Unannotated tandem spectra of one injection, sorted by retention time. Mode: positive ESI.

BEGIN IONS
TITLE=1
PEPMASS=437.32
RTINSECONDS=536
420.3110 218
419.2523 720
406.2687 215
405.2313 999
394.3586 125
393.2664 305
377.3340 436
375.1328 176
363.3787 179
349.2179 157
END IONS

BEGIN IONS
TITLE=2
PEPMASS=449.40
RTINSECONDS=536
432.3675 192
431.3108 727
418.3225 298
417.3193 999
405.2335 498
391.3206 120
389.2128 514
387.2176 194
375.2761 309
361.2789 129
END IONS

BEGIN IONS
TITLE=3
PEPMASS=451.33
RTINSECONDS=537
434.3404 201
433.2599 682
420.2365 372
419.2190 999
407.0568 309
392.2717 198
391.3664 539
389.3067 164
378.3307 115
377.2902 228
END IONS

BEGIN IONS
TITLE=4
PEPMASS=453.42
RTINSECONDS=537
436.2976 60
435.3946 999
422.2881 77
421.2537 519
417.2639 51
409.3180 85
393.2557 124
391.3319 39
379.2231 69
322.3193 159
END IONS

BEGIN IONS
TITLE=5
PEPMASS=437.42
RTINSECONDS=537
420.2339 232
419.2346 737
406.1895 363
405.1888 999
393.2555 231
378.3622 110
377.2857 402
375.3574 110
363.2805 162
349.1906 82
END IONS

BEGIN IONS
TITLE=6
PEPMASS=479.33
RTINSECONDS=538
462.3932 108
461.2548 647
448.3273 101
447.2257 999
435.3083 274
419.2034 274
417.3737 145
405.2276 122
403.2620 85
391.2691 78
END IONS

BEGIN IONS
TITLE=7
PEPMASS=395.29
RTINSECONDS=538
378.2789 80
377.2035 617
363.1866 999
359.3497 77
351.2271 191
349.1778 83
345.2428 91
335.1704 294
333.1885 93
321.2441 132
END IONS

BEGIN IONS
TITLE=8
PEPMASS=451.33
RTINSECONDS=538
434.3058 198
433.2763 535
420.3089 260
419.2566 999
408.3094 98
407.3366 264
392.3944 123
391.3289 375
389.2614 142
377.2490 197
END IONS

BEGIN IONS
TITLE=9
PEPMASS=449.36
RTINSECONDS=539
432.3307 237
431.2684 635
418.2523 205
417.2414 999
405.3396 346
389.1945 348
387.3116 139
375.2950 148
373.2903 120
345.2019 102
END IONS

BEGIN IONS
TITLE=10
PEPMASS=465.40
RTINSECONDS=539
447.2403 568
437.3632 74
435.2374 76
433.2093 999
429.2863 80
421.2280 256
405.3719 298
403.2610 124
391.2711 185
377.3423 70
END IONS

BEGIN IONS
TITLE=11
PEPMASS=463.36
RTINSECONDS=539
445.2760 682
435.3642 91
433.3256 93
431.2965 999
419.3049 380
417.3742 79
403.2127 263
401.3172 158
389.2611 197
375.3180 125
END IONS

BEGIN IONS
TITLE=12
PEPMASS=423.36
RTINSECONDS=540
406.2454 369
405.2673 601
392.3581 396
391.2856 999
380.4098 150
379.2496 208
364.2754 141
363.2766 351
349.2109 197
319.2296 130
END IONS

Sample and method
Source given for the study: uncultured eukaryote
Instrument: LTQ XL
Preparation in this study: Seawater dissolved organic matter extracted on PPL resin, eluted with methanol; LTQ XL mass spectrometry.
Sample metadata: method: LTQ XL; material: marine dissolved organic matter from seawater; setting: pier seawater; extract: PPL resin solid-phase extraction, methanol eluate
Data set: SIO Pierwater Marine DOM extract by PPL Resin
Keywords: Marine DOM
